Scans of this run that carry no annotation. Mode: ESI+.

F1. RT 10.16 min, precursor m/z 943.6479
• 133.087  9
• 177.112  4
• 283.271  3
• 311.297  100
• 312.300  22
• 856.600  4

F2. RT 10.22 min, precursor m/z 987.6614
• 89.062  3
• 133.088  14
• 177.117  5
• 255.229  3
• 283.268  9
• 309.280  5
• 311.297  100
• 312.299  21
• 384.330  6
• 385.329  3
• 401.358  4
• 443.379  3
• 665.595  3
• 877.573  5
• 899.607  8
• 900.100  11
• 900.615  3
• 901.105  5
• 984.119  3
• 987.655  24

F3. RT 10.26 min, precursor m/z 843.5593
• 87.043  3
• 99.079  2
• 133.089  3
• 157.121  2
• 175.133  2
• 200.123  3
• 267.268  2
• 283.263  3
• 309.281  2
• 311.298  56
• 312.298  12
• 359.205  2
• 417.249  6
• 475.291  6
• 533.334  4
• 534.337  2
• 591.371  4
• 592.390  2
• 649.424  4
• 707.455  5
• 765.505  2
• 766.514  2
• 820.549  3
• 821.068  2
• 839.536  3
• 840.049  5
• 840.551  3
• 840.907  2
• 841.046  4
• 841.561  2
• 843.561  100

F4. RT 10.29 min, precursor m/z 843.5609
• 87.048  5
• 117.094  2
• 123.114  2
• 133.087  3
• 157.124  4
• 200.123  4
• 283.265  4
• 309.279  2
• 311.296  48
• 312.298  14
• 359.204  3
• 417.250  2
• 475.294  3
• 476.287  2
• 533.327  4
• 534.318  3
• 591.334  2
• 591.375  6
• 649.422  4
• 707.468  5
• 765.499  4
• 820.549  2
• 821.060  2
• 840.049  4
• 840.547  6
• 841.041  5
• 841.547  4
• 843.560  100

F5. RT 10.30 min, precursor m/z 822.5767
• 87.045  9
• 99.082  8
• 108.087  14
• 115.074  12
• 117.094  7
• 137.108  12
• 175.132  10
• 221.139  5
• 311.296  100
• 312.301  26
• 819.026  5

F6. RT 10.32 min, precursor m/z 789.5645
• 87.046  4
• 89.061  5
• 133.087  10
• 137.059  4
• 283.266  4
• 311.296  100
• 312.297  13
• 786.018  6
• 786.526  11

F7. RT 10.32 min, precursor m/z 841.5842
• 87.045  5
• 133.087  6
• 177.111  4
• 255.233  4
• 281.250  4
• 283.273  6
• 309.279  4
• 311.297  100
• 312.303  22
• 417.250  7
• 475.288  9
• 527.394  4
• 533.334  5
• 649.415  8
• 707.462  10
• 788.543  4
• 820.542  5
• 839.541  14
• 840.045  16

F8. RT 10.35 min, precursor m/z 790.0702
• 95.053  4
• 255.235  4
• 283.265  6
• 284.270  4
• 311.297  100
• 312.300  22

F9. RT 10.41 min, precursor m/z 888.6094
• 117.089  5
• 133.086  10
• 175.132  4
• 177.113  9
• 186.123  4
• 227.201  14
• 255.233  38
• 281.248  4
• 283.264  22
• 284.269  4
• 309.280  13
• 311.216  4
• 311.296  100
• 312.300  26
• 313.299  5
• 419.225  4
• 447.292  5
• 679.475  4
• 737.507  4
• 835.038  5
• 885.069  9
• 885.553  9
• 886.056  15
• 886.547  13
• 887.036  8

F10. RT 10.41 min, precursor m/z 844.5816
• 87.045  4
• 133.085  10
• 177.112  7
• 227.201  14
• 228.205  5
• 255.233  41
• 283.267  38
• 284.271  6
• 309.282  11
• 311.241  5
• 311.296  100
• 312.299  24
• 313.303  5
• 349.191  5
• 525.304  4
• 812.055  5
• 829.019  5
• 841.053  7
• 841.509  16
• 842.013  12
• 842.539  10
• 843.035  6

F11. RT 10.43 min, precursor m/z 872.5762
• 87.046  3
• 89.061  4
• 99.080  3
• 133.088  6
• 177.112  5
• 200.125  3
• 211.205  3
• 227.205  7
• 229.145  3
• 255.233  25
• 256.239  6
• 258.168  3
• 283.264  18
• 284.266  6
• 309.284  13
• 310.284  3
• 311.296  68
• 312.299  8
• 417.254  4
• 475.289  6
• 533.333  6
• 534.339  3
• 591.377  7
• 592.374  4
• 649.418  5
• 707.462  5
• 708.464  3
• 765.525  3
• 766.506  4
• 791.525  4
• 823.538  5
• 853.513  4
• 870.103  3
• 870.590  6
• 871.073  7
• 872.582  100

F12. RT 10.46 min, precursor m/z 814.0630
• 89.060  10
• 133.087  12
• 149.049  5
• 167.057  9
• 177.115  8
• 225.041  6
• 227.202  15
• 228.208  5
• 239.098  15
• 240.101  4
• 243.127  4
• 255.232  42
• 256.238  5
• 267.265  4
• 283.266  45
• 284.269  11
• 285.011  5
• 286.014  3
• 287.152  4
• 299.062  12
• 300.065  3
• 301.061  3
• 311.297  100
• 312.298  28
• 355.073  39
• 356.073  9
• 357.067  4
• 359.030  8
• 361.025  3
• 375.190  3
• 400.989  3
• 415.042  5
• 419.233  4
• 811.555  17
• 812.060  12
• 812.549  7

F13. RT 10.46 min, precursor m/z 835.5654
• 89.059  4
• 133.087  20
• 155.069  3
• 177.111  8
• 227.200  16
• 243.123  4
• 255.234  31
• 256.237  9
• 283.265  27
• 284.269  7
• 311.296  100
• 312.301  17
• 313.302  4
• 331.172  3
• 833.557  18

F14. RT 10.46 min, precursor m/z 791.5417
• 87.044  4
• 89.061  9
• 95.050  4
• 133.086  18
• 137.060  6
• 177.109  8
• 227.201  22
• 243.132  4
• 255.232  50
• 256.236  9
• 267.269  5
• 283.265  56
• 284.273  7
• 287.149  5
• 309.280  4
• 311.252  8
• 311.296  100
• 312.298  21
• 331.171  4
• 375.205  5
• 789.538  25

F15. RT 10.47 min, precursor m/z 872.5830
• 89.059  3
• 133.087  11
• 200.121  4
• 227.199  6
• 239.096  4
• 255.233  28
• 256.236  7
• 281.249  8
• 283.263  15
• 284.266  4
• 287.149  4
• 309.281  22
• 310.285  4
• 311.297  46
• 312.301  12
• 417.252  11
• 475.289  5
• 476.293  3
• 481.266  3
• 533.314  4
• 534.342  5
• 591.373  5
• 592.389  4
• 649.421  5
• 707.463  7
• 765.500  6
• 789.537  5
• 790.037  7
• 791.511  5
• 792.013  7
• 792.515  4
• 823.542  10
• 824.542  4
• 870.566  12
• 871.068  7
• 872.578  100

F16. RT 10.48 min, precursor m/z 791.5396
• 89.060  5
• 133.087  20
• 177.113  11
• 227.201  24
• 228.213  5
• 255.232  46
• 256.240  6
• 283.266  49
• 284.270  8
• 311.297  100
• 312.298  17
• 331.179  4
• 789.543  15
• 790.039  13

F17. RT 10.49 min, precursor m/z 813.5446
• 89.061  5
• 133.086  14
• 149.045  4
• 167.058  6
• 177.115  5
• 225.045  5
• 227.202  12
• 228.206  4
• 239.095  6
• 255.235  36
• 256.234  5
• 283.263  35
• 284.268  12
• 285.015  3
• 299.062  16
• 311.297  100
• 312.297  10
• 355.070  13
• 357.078  4
• 359.025  3
• 360.035  4
• 375.206  5
• 811.557  16

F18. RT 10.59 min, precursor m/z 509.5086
• 226.218  8
• 253.269  12
• 254.250  100
• 255.254  11
• 271.275  9
• 281.298  5
• 282.280  85
• 283.284  15
• 299.304  10
• 310.309  8
• 336.802  5
• 381.806  8
• 507.332  7
• 509.510  6

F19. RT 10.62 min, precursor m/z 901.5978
• 117.091  3
• 133.085  8
• 157.121  5
• 177.118  4
• 200.123  4
• 269.248  8
• 281.249  4
• 283.261  6
• 309.279  15
• 310.282  4
• 311.296  42
• 312.299  11
• 359.212  3
• 417.243  3
• 475.285  7
• 533.334  5
• 591.376  10
• 649.418  8
• 707.465  6
• 765.501  6
• 766.492  4
• 823.544  5
• 881.566  4
• 899.127  8
• 899.601  13
• 900.094  11
• 901.600  100

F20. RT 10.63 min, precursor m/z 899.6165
• 87.044  12
• 99.079  10
• 133.085  28
• 157.124  9
• 175.138  8
• 177.108  12
• 200.125  9
• 229.143  8
• 255.236  10
• 269.250  27
• 283.263  26
• 284.266  13
• 307.264  12
• 309.282  57
• 311.296  100
• 312.294  12
• 417.243  17
• 419.231  11
• 473.275  8
• 475.289  27
• 533.330  21
• 534.335  10
• 591.375  23
• 649.431  14
• 650.421  10
• 707.466  16
• 765.505  20
• 823.549  14
• 881.579  14
• 896.579  19
• 897.089  13
• 897.582  10
• 898.082  8

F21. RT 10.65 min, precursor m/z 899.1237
• 87.044  16
• 89.061  14
• 115.079  12
• 133.088  32
• 157.124  17
• 177.113  20
• 200.122  13
• 229.143  10
• 233.176  10
• 269.250  42
• 283.174  11
• 283.262  46
• 284.279  10
• 307.264  27
• 309.284  67
• 310.281  12
• 311.297  100
• 312.299  37
• 375.210  11
• 417.251  18
• 475.282  15
• 533.331  16
• 591.380  23
• 649.427  21
• 707.453  16
• 823.547  21
• 881.525  11
• 896.579  16
• 897.076  23
• 897.584  21

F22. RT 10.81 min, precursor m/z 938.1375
• 89.060  3
• 133.086  10
• 177.115  5
• 255.232  5
• 283.265  100
• 284.268  19
• 311.296  6

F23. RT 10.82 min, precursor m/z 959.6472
• 89.060  4
• 133.086  11
• 177.115  5
• 255.235  6
• 283.265  100
• 284.268  22
• 309.277  5
• 311.296  8
• 957.133  3

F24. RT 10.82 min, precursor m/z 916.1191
• 133.086  11
• 177.115  5
• 255.230  6
• 283.265  100
• 284.268  20
• 311.293  10

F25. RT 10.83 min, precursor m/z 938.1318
• 89.061  3
• 133.086  9
• 255.231  4
• 283.265  100
• 284.269  21
• 309.280  3
• 311.297  6

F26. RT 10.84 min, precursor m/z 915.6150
• 89.060  4
• 133.086  9
• 255.234  7
• 283.265  100
• 284.269  21
• 311.300  5

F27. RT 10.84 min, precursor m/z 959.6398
• 89.060  5
• 133.086  8
• 177.112  3
• 255.234  6
• 283.265  100
• 284.269  24
• 309.282  7
• 311.297  6

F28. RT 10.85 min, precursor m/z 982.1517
• 89.060  4
• 133.087  13
• 177.112  6
• 255.232  4
• 283.265  100
• 284.269  18
• 309.279  12
• 311.295  8
• 982.137  40

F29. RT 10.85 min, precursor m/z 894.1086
• 89.060  3
• 133.087  10
• 177.112  4
• 255.234  5
• 283.265  100
• 284.268  22
• 311.294  6

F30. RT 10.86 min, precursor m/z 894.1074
• 89.062  4
• 133.086  9
• 177.114  5
• 255.234  4
• 283.265  100
• 284.268  19
• 311.296  7

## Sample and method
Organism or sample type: Leptospira
Mass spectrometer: maXis
Sample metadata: method: C18 LC-MS/MS positive mode, maXis; medium: medium with vitamin B12; strain: Paris
Dataset: Leptospira-media-test
Keywords: Leptospira media
MassIVE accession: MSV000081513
